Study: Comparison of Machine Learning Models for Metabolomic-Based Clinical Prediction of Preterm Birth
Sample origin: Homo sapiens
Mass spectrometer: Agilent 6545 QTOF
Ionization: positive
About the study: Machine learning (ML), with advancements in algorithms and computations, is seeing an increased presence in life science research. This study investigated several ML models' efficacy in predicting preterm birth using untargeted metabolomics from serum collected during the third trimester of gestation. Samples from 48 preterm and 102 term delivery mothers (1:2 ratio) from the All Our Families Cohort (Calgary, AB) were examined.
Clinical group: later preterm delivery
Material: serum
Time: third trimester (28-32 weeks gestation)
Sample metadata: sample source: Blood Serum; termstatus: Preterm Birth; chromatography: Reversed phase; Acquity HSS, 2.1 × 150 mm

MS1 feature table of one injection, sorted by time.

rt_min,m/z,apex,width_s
0.10,201.982,2.8e2,3
0.17,180.990,3.1e2,2
0.18,182.962,3.2e2,16
0.20,223.988,3.7e2,7
0.23,146.981,3.0e2,3
0.28,86.518,3.5e2,10
0.29,146.980,3.0e2,4
0.30,173.988,3.3e2,3
0.35,136.932,3.3e2,3
0.36,143.959,3.1e2,9
0.36,86.518,2.9e2,4
0.37,82.022,2.9e2,2
0.37,201.983,3.0e2,3
0.41,112.956,3.7e2,21
0.42,117.935,3.6e2,22
0.45,98.962,4.0e2,3
0.45,182.961,3.0e2,6
0.46,102.970,4.3e2,16
0.46,223.988,2.7e2,3
0.49,183.987,4.0e2,4
0.50,107.951,3.1e2,2
0.55,107.966,4.2e2,40
0.55,61.509,3.1e2,5
0.55,143.959,2.8e2,5
0.56,107.951,3.3e2,12
0.57,82.022,3.4e2,3
0.59,236.938,2.9e2,4
0.61,136.931,3.6e2,14
0.63,223.988,2.7e2,2
0.64,199.976,5.3e2,20
0.65,182.961,3.0e2,8
0.65,86.518,4.4e2,16
0.66,89.009,2.9e2,3
0.68,157.083,7.4e2,25
0.70,91.007,5.8e2,32
0.70,122.963,3.8e2,8
0.70,183.987,3.7e2,3
0.70,236.938,3.2e2,1
0.71,136.931,2.9e2,2
0.72,123.092,4.0e2,9
